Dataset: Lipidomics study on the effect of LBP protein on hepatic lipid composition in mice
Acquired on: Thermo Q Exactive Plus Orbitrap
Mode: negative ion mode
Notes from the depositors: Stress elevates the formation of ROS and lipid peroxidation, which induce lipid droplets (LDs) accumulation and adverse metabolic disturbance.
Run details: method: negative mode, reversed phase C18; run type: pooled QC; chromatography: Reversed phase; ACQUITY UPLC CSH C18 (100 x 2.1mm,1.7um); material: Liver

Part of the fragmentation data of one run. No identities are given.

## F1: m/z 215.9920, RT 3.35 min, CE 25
144.007:2.4
215.991:100.0

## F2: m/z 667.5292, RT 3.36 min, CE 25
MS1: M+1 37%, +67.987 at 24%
110.925:3.5
115.039:7.3
126.904:3.7
174.954:4.8
190.926:3.9
242.941:3.6
255.231:100.0
255.261:6.0
256.237:3.3
449.254:3.0
466.842:3.1
551.181:3.4
667.532:26.3

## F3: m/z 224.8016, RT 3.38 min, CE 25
126.903:5.9
224.802:100.0

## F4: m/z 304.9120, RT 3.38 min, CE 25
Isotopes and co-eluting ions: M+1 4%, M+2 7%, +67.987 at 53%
146.959:16.2
174.954:100.0
304.912:4.6

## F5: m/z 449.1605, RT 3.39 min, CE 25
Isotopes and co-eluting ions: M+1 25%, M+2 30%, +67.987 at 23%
103.918:11.5
174.954:10.2
202.225:9.1
230.935:12.7
303.232:37.7
312.864:9.4
405.174:100.0
449.159:11.2

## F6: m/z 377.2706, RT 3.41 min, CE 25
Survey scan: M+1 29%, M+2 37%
91.888:28.3
110.921:33.6
161.044:28.1
227.055:100.0
240.926:75.6

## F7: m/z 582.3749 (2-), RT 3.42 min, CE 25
224.066:4.0
227.462:4.3
297.278:57.8
297.317:4.7
301.533:5.3
522.353:100.0

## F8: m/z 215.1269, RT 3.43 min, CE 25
214.958:0.9
215.008:100.0
215.047:0.7
215.056:0.6
215.126:0.7

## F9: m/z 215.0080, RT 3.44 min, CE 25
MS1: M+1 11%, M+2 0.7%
214.958:0.9
215.008:100.0
215.127:0.6

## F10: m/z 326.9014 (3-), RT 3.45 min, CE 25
80.317:3.6
87.929:4.0
94.026:3.8
102.947:20.6
105.231:4.2
112.984:6.1
146.900:4.5
146.937:93.0
174.234:4.2
174.954:11.5
176.419:5.3
182.838:4.2
190.926:100.0
203.500:4.0
227.557:6.6
282.851:8.3
283.241:5.9
298.845:5.3
301.525:5.3
572.652:4.1

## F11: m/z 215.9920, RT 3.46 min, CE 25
144.007:2.8
215.992:100.0

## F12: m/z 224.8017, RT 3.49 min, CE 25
126.903:5.5
224.802:100.0

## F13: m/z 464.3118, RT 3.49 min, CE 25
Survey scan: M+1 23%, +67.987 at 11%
78.957:2.1
96.958:9.6
110.938:1.5
114.843:1.5
140.011:4.4
153.123:1.5
191.944:2.8
196.037:16.9
267.269:3.7
374.064:2.6
403.259:3.6
464.310:100.0

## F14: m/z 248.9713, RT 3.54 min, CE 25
112.984:80.5
136.908:2.9
180.910:39.6
248.971:100.0

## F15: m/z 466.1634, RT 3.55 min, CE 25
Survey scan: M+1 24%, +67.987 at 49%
80.997:32.2
99.924:42.1
100.932:38.1
102.892:33.8
114.098:32.6
115.919:52.3
116.927:51.3
175.941:43.7
184.949:100.0
188.994:36.5
194.122:32.9
203.810:36.4
324.063:48.4
343.048:60.7
410.173:84.5
420.185:52.1
422.174:44.2
453.157:61.2

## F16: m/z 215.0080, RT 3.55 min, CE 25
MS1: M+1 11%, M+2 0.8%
215.008:100.0
215.047:0.7
215.057:0.9
215.126:0.7

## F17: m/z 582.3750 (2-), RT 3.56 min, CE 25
110.934:3.5
125.330:3.3
142.721:3.4
224.068:5.5
231.498:4.1
265.141:3.9
297.278:52.2
372.001:3.5
522.353:100.0
628.436:3.9

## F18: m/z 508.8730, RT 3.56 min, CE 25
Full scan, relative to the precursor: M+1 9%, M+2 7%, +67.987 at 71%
174.954:36.5
224.067:7.6
227.836:3.7
283.262:81.0
304.912:100.0

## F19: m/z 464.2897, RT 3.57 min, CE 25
78.957:20.9
96.958:26.5
116.076:8.1
140.010:31.3
142.088:3.4
152.995:5.1
191.945:6.1
196.036:100.0
213.264:3.5
267.267:23.9
403.260:16.9

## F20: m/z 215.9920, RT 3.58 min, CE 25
144.007:2.5
157.861:0.5
215.991:100.0

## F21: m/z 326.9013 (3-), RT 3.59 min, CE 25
75.781:3.3
81.642:3.4
87.646:3.7
102.947:17.3
110.931:3.4
112.984:4.3
135.302:3.1
146.900:6.1
146.937:100.0
152.893:3.4
157.549:3.9
174.954:14.1
180.898:4.5
190.889:3.8
190.927:89.7
217.423:3.3
230.405:3.7
251.199:3.9
282.852:6.1
283.240:4.3
301.553:5.3
319.599:3.1
875.362:3.7

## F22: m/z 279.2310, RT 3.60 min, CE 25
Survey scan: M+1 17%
279.159:1.6
279.231:100.0

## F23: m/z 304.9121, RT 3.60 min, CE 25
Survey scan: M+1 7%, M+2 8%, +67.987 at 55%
146.959:16.8
158.977:4.1
174.954:100.0
304.912:3.7

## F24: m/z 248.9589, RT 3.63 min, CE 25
112.984:100.0
136.908:3.6
180.910:49.2

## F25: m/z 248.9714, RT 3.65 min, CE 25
112.984:71.4
136.908:2.7
180.910:37.9
248.971:100.0

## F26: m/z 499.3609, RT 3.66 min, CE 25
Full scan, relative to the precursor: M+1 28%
91.081:16.5
125.095:87.1
144.890:11.3
174.955:32.4
187.096:45.3
243.122:42.6
255.231:100.0
261.132:40.7
294.886:67.6
304.911:18.1
362.878:14.3
499.364:59.7

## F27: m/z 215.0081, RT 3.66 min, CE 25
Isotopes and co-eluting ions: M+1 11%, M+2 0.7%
214.959:0.7
215.008:100.0
215.057:0.7
215.125:0.8

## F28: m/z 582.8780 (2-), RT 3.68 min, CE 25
84.711:6.5
173.848:6.5
174.954:49.4
227.055:12.2
242.942:62.3
297.277:58.4
301.545:15.0
302.862:6.7
310.865:17.3
310.929:24.4
378.855:32.2
378.912:13.1
446.840:18.2
522.353:100.0
763.422:6.9
787.448:7.5

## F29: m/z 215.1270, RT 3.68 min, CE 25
214.959:0.8
215.008:100.0
215.047:0.6
215.057:0.6
215.126:0.7

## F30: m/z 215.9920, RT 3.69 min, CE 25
144.007:2.2
215.991:100.0

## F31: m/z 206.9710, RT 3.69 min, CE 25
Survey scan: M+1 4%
118.991:15.1
161.043:3.6
162.981:100.0
206.971:45.9

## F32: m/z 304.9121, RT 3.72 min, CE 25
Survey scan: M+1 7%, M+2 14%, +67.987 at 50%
146.959:17.5
158.977:3.8
174.954:100.0
304.912:3.3

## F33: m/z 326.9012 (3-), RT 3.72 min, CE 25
87.734:4.5
98.263:4.5
102.947:15.6
112.984:5.3
132.427:4.6
146.900:5.9
146.937:100.0
174.955:8.5
190.927:81.9
216.630:4.4
225.249:4.0
282.848:5.5
283.242:7.3
388.470:4.6

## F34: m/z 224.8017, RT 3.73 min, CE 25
126.903:6.3
224.802:100.0

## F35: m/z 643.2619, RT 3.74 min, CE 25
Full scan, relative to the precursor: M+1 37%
96.742:5.1
110.919:4.7
117.394:5.2
126.903:100.0
301.546:6.5
314.778:5.3

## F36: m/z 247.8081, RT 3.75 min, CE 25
174.082:2.0
212.082:1.7
216.795:1.9
247.808:100.0

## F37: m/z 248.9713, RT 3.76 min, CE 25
112.984:60.1
136.908:2.1
180.910:30.5
198.921:1.9
248.971:100.0

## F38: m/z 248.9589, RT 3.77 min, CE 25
112.984:100.0
180.910:56.9

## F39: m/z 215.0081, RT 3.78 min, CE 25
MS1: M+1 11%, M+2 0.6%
214.969:0.5
215.008:100.0
215.047:0.6
215.057:0.9
215.127:0.5

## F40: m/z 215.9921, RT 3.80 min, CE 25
144.007:2.3
172.002:0.5
215.991:100.0

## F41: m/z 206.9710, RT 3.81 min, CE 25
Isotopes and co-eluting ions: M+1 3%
118.991:14.5
161.043:3.6
162.981:100.0
206.971:50.0

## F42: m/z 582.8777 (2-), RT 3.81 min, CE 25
86.161:20.3
133.078:21.2
174.954:66.1
227.776:49.9
242.942:100.0
301.528:29.6
301.561:18.1
310.866:34.9
310.929:38.6
378.854:59.6
446.839:34.3
522.351:33.7
651.170:23.3

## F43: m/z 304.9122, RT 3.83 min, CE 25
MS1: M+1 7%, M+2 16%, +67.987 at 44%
146.959:19.9
158.976:4.2
174.954:100.0
304.915:3.6

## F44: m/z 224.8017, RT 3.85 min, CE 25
126.903:5.8
224.802:100.0

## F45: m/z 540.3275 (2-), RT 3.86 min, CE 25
84.912:4.9
98.024:6.1
98.260:6.4
123.499:5.8
209.314:5.0
229.364:9.1
255.231:64.2
480.306:100.0
634.900:7.2
679.856:6.5
698.826:5.5

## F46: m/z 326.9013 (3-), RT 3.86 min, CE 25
84.266:4.0
92.067:3.3
102.947:15.8
144.884:4.3
146.899:3.5
146.937:100.0
174.954:11.7
176.305:3.2
176.902:3.3
190.926:88.0
207.420:3.5
227.348:12.3
282.851:6.6
298.845:5.5
301.528:6.1
301.561:4.9
770.277:4.1

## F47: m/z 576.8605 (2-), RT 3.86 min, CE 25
95.023:10.8
110.925:11.6
125.511:9.8
174.955:15.6
229.631:19.8
252.056:11.3
301.547:14.2
304.912:100.0
372.900:15.0
440.824:28.1
465.539:12.4
832.247:11.9

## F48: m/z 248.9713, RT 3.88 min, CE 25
112.984:49.1
136.909:2.0
180.910:27.6
248.971:100.0

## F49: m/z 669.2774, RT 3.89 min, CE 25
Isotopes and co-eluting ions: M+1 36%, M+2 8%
126.903:100.0
159.083:5.0

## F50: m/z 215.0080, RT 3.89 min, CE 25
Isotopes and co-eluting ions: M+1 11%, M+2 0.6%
214.958:0.8
215.008:100.0
215.056:0.6
215.126:0.6

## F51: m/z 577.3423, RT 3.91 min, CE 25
110.921:7.8
114.154:8.4
174.954:27.9
197.200:7.2
277.121:39.8
304.912:100.0
310.871:8.3
372.900:16.2
440.824:24.6
